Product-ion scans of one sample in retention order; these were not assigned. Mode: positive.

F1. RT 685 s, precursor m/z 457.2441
156.050 196
250.750 129
284.225 159
321.027 121
323.303 84
334.115 84
338.358 75
341.270 96
361.321 86
393.379 80
397.413 135
399.261 170
401.367 120
411.315 119
412.168 338
420.505 136
422.391 176
425.345 112
438.463 123
439.373 999
440.315 307
441.291 200

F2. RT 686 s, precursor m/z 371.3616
111.031 57
129.002 171
147.069 186
172.141 287
195.023 33
226.186 70
241.096 213
259.152 999
280.108 124
294.198 73
308.011 33
312.145 43
313.299 41
315.100 264
318.378 48
326.188 430
329.018 81
336.184 178
353.258 301
354.269 136
355.111 266

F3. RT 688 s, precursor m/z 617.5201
297.088 35
302.216 44
320.310 33
353.311 34
398.339 33
401.412 33
420.372 32
433.268 30
495.285 42
513.595 39
519.402 65
530.383 44
532.462 49
543.311 78
557.274 112
559.348 96
581.516 539
599.541 999
600.364 189

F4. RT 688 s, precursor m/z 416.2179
172.006 110
181.968 51
186.022 119
190.015 66
206.074 55
210.184 119
212.039 90
213.099 51
231.077 60
287.038 44
287.335 51
315.135 999
338.176 179
341.933 49
343.132 96
345.977 53
368.388 44
371.197 629
398.226 125
398.307 71
399.220 89
411.958 47

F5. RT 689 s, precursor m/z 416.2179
208.048 80
274.293 164
289.298 122
303.248 45
304.319 66
306.268 86
318.251 42
322.195 107
323.237 48
342.405 61
346.156 57
348.744 60
354.267 129
356.292 140
369.290 54
371.272 746
381.296 111
397.318 311
398.303 547
399.286 999
400.466 50
414.093 46

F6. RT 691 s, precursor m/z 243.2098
107.074 86
117.067 51
121.138 269
131.066 150
145.112 196
147.113 105
160.806 36
173.137 999
197.090 66
201.256 443
215.082 106
225.206 106

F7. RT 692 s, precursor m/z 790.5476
175.064 67
233.112 62
291.130 85
349.199 65
407.164 76
425.449 61
465.347 31
523.418 72
599.501 40
605.555 635
649.573 72
772.409 56
773.582 999

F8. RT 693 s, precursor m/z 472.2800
107.048 387
156.812 374
159.081 999
194.081 347
224.098 401
233.046 410
279.166 373
357.145 421
413.936 427

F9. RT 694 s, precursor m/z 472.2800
250.137 102
287.026 87
313.777 77
329.364 144
332.412 103
360.314 115
373.329 115
383.968 86
389.400 106
395.336 83
399.346 426
409.292 161
412.217 154
416.241 142
417.196 133
419.302 90
427.226 999
429.034 78
440.434 199
453.720 255
454.462 475
455.331 467

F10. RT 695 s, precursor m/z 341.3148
93.070 374
95.085 742
96.057 296
97.100 358
109.064 534
109.101 650
111.079 381
121.100 345
123.117 406
135.116 288
142.123 379
168.137 310
179.143 436
180.151 487
251.197 350
261.222 631
265.213 298
269.209 665
286.118 297
287.221 999
324.217 717
339.208 388

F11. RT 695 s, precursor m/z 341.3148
260.322 59
269.113 131
278.278 999
280.228 52
293.227 223
296.284 159
306.275 89
323.268 368
324.146 296

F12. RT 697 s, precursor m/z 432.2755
206.050 68
210.145 59
227.208 56
229.238 78
320.880 75
322.944 47
349.157 390
414.315 41
415.222 999

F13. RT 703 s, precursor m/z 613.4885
149.044 37
287.004 33
355.250 34
356.069 79
357.067 125
358.066 100
509.205 52
527.213 999

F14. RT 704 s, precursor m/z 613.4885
221.027 239
281.148 228
282.937 165
298.150 167
316.303 255
339.931 152
355.151 559
356.095 996
357.128 999
358.096 745
372.140 154
385.189 143
427.512 163
509.401 288
527.277 705
553.402 169
557.062 412
568.401 533
575.209 161
577.983 258
595.367 659
596.218 439

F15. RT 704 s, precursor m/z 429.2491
98.984 999
149.045 35
208.953 550
318.921 100
341.016 81
359.028 134

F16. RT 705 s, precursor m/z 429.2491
208.881 130
318.897 999
341.038 122
411.373 52

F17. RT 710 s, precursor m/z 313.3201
142.141 999
172.132 769
295.259 44
296.317 53

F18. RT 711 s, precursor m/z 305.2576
151.132 33
166.195 30
170.158 148
203.961 30
205.996 356
222.031 432
235.226 81
288.128 999

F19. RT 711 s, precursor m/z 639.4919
128.841 55
128.953 119
130.928 63
189.100 51
200.047 53
202.785 66
220.848 61
275.198 70
277.217 88
279.027 60
283.833 60
305.253 84
320.255 982
342.237 999
351.157 69
360.237 296
378.246 88
386.958 64
528.730 63
547.445 68

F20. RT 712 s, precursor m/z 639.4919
292.220 63
294.283 175
320.246 742
328.325 36
342.303 999
429.205 31
444.973 32
454.399 34
468.405 54
481.065 31
509.351 32
563.376 37
581.476 32
583.343 107
603.582 185
604.429 49
607.342 43
615.045 32
621.450 659
622.378 40
630.637 41
639.483 300

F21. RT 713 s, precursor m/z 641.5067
158.874 75
212.074 112
320.253 186
340.250 126
343.324 118
344.273 85
431.725 93
456.233 91
457.452 143
495.372 91
509.415 135
523.360 111
541.327 79
543.855 109
578.249 275
581.367 161
584.796 76
605.582 366
611.125 84
612.580 86
623.466 999
624.450 384

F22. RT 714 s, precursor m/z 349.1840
175.059 56
210.151 64
227.098 32
235.252 50
249.185 188
250.171 161
266.162 125
293.043 999
331.236 299
332.250 146

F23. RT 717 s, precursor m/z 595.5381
101.902 54
106.858 72
107.129 57
108.044 106
117.010 999
148.025 71
164.948 46
194.114 271
206.113 106
220.130 162
280.255 73
311.670 56
569.800 61

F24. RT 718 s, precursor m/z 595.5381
194.025 31
298.234 42
481.385 58
537.438 125
539.229 999
540.286 145
565.118 87
577.436 93
578.434 69
579.253 41

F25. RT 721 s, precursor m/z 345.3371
97.054 85
155.165 107
172.085 288
173.020 80
185.162 194
217.066 84
219.016 73
233.101 90
262.130 90
273.082 35
275.026 46
298.243 342
313.249 999
314.180 182
317.286 170
327.282 429
328.209 31
329.285 86

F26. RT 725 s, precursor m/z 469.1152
184.072 394
185.066 48
296.323 41
298.339 53
397.356 30
413.071 999
414.102 120
423.396 143
450.334 370
451.342 229
452.316 52

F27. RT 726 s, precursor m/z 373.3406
85.046 105
211.189 51
212.099 112
296.200 104
313.192 278
314.203 999
316.117 61
317.075 172
328.241 116

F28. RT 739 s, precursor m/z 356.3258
194.061 43
206.217 59
212.110 75
216.063 52
238.253 43
255.244 62
263.306 50
292.348 61
294.294 47
296.354 221
297.206 49
300.329 48
302.210 98
310.344 135
311.230 999
311.851 91
314.856 55
318.287 608
320.226 74
324.293 52
338.234 379
339.316 195

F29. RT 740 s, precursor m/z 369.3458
181.076 49
296.230 999
313.087 112
324.287 63
327.136 128
333.238 43
351.267 120
352.293 32

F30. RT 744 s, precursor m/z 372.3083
85.042 93
211.162 128
313.205 999
372.313 723

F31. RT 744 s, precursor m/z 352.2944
193.064 109
194.068 224
234.062 65
236.104 95
250.094 44
260.077 82
270.241 48
277.086 217
278.089 999
296.252 58
316.227 50
317.246 57
320.230 38
335.259 120

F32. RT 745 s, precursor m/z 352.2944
165.039 35
184.046 57
234.195 94
236.171 139
259.281 196
276.977 380
278.069 788
280.226 42
282.006 45
296.224 406
297.157 148
308.137 72
316.206 36
317.322 67
334.337 999
335.222 237
340.012 35

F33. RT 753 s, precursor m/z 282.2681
246.169 61
247.169 394
264.204 147
265.163 999

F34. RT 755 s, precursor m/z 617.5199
149.984 34
302.232 214
320.242 999
338.254 86
581.487 590
599.499 273
617.520 93

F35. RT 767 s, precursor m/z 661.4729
194.066 110
236.123 106
248.154 91
249.125 135
262.130 75
280.169 231
332.227 296
333.297 196
334.189 999
335.352 86
336.327 291
348.297 185
350.183 584
352.216 158
364.291 73
475.397 63
489.343 66
490.363 131
505.424 83
561.468 429
625.504 66
643.580 188

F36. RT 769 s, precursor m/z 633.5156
247.200 32
251.220 53
267.231 76
275.251 49
293.324 133
295.253 53
318.271 624
334.249 172
336.259 883
336.973 53
342.717 45
349.318 55
350.367 37
352.190 282
559.579 33
615.491 999
616.503 67
631.628 755

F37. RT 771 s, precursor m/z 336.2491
89.026 39
165.082 46
182.105 148
190.103 44
194.042 145
208.228 200
219.162 33
220.083 759
224.104 39
276.190 66
291.126 46
308.277 50
318.274 999
319.301 70
336.254 376

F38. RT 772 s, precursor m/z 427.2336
111.023 47
128.941 148
269.106 999
287.240 216
342.249 94
382.317 32
409.303 90

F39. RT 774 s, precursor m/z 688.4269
295.141 40
320.212 999
320.862 48
377.274 58
389.921 54
391.113 75
431.080 86
432.125 37
433.108 134
499.298 42
503.332 56
551.461 40
572.554 48
588.437 61
603.424 52
641.626 39
642.600 36
643.483 54
652.437 85
656.403 42
670.519 230
671.561 314

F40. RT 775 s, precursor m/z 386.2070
93.033 39
241.149 31
295.225 34
296.343 44
313.147 264
314.274 271
341.233 38
350.419 37
351.434 37
368.192 336
369.250 999

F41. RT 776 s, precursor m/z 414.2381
173.186 49
252.178 41
255.269 109
269.245 57
270.194 45
284.142 40
288.286 46
295.170 47
313.107 188
314.133 69
326.205 41
336.194 450
351.306 115
352.147 237
354.230 514
358.130 274
369.340 345
372.249 39
379.385 71
396.222 999
397.322 125
412.367 73

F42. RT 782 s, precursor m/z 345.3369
130.996 305
136.141 135
154.990 385
218.970 470
246.137 757
248.992 185
289.156 461
301.914 333
313.294 492
314.258 460
327.134 870
327.766 999
336.224 654

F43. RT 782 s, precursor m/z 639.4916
123.913 30
125.096 34
170.118 46
184.074 51
277.214 77
320.255 495
340.222 35
342.237 999
360.235 226
378.248 71
621.476 70
639.499 190

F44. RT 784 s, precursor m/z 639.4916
279.144 41
320.204 364
320.909 57
337.153 33
342.271 999
498.482 31
499.270 37
507.463 56
521.604 50
539.299 34
551.527 56
579.014 63
581.252 107
583.294 95
585.363 44
595.125 34
603.522 88
621.493 296
622.585 47

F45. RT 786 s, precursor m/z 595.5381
108.044 69
145.145 66
146.072 76
180.097 84
181.948 58
183.141 57
184.073 999
194.115 789
206.114 82
220.130 461
222.098 61
224.123 109
282.805 64
310.302 62
318.240 100
320.251 101
373.998 71
378.232 246
396.239 180
512.716 56
515.210 125
577.519 415

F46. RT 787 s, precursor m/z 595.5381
220.231 203
253.267 161
298.229 194
309.254 198
320.237 156
366.350 146
388.360 150
415.253 768
463.426 330
497.304 147
502.206 220
508.324 158
510.222 243
515.252 300
524.383 143
535.352 199
549.901 141
559.459 289
563.457 230
565.577 160
576.553 999
577.544 688

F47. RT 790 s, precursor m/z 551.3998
194.114 999
220.130 546
254.135 74
318.239 191
320.255 160
519.375 75
551.403 107

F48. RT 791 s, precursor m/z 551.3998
239.259 73
277.128 37
318.254 136
320.335 166
334.202 42
335.368 36
378.412 53
379.233 37
391.102 56
398.454 64
419.790 60
466.383 88
483.309 82
493.291 57
495.349 134
497.405 62
503.301 66
507.118 114
519.392 999
521.135 72
524.544 103
533.434 80

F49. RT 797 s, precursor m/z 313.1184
159.079 175
187.187 46
200.874 65
215.079 999
241.254 72
253.113 33
257.168 204
278.239 36

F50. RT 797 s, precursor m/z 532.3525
319.109 43
375.171 999
431.234 799
487.296 287
532.353 53

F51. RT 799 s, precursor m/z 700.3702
313.119 66
369.182 198
543.189 437
599.252 999
655.315 808

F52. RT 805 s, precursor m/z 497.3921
211.090 375
213.025 184
227.122 999
391.273 305
425.277 574
433.427 168
437.494 600
452.340 262
456.263 312

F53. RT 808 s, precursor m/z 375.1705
263.046 513
319.109 999
375.171 551

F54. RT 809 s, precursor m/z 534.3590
321.117 46
375.169 161
376.174 757
377.177 932
431.237 70
432.236 372
433.240 999
488.299 69
489.303 454
534.355 92

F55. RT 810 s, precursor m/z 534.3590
432.311 81
433.231 187
488.423 198
489.336 999

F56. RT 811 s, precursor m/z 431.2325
318.846 111
320.829 166
375.129 999

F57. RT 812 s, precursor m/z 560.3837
256.078 81
263.980 102
265.230 73
266.154 125
308.259 81
322.255 67
358.322 71
411.131 53
431.505 244
445.481 57
446.932 59
487.452 77
497.985 78
508.415 135
515.512 253
516.412 201
524.545 54
525.653 704
526.490 164
543.426 999
544.498 306
545.876 56

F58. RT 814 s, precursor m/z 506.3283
94.959 37
128.954 69
180.233 33
190.851 37
267.287 36
268.061 40
274.277 37
314.317 39
318.671 44
375.158 49
376.175 444
377.177 545
431.217 60
432.236 310
433.241 999
434.796 35
489.303 579

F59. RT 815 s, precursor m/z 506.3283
129.067 42
282.096 161
334.035 59
356.185 78
374.241 66
387.065 45
436.112 178
462.278 128
478.212 334
488.373 206
489.355 999
493.740 72

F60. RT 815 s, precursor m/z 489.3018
319.107 41
320.112 154
321.114 135
375.172 102
376.174 629
377.177 999
432.236 46
433.240 157
455.348 31
472.375 44

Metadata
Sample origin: Mus musculus
Acquired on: LTQ Orbitrap Velos
Preparation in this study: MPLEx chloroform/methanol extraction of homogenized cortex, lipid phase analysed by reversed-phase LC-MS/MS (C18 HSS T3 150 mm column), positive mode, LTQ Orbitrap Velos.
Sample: method: LC-MS/MS lipidomics, positive mode, C18 150 mm; treatment: wild-type West Nile virus; time: 6 days; extract: MPLEx chloroform/methanol, lipid phase; material: brain cortex; strain: C57BL/6J
Title: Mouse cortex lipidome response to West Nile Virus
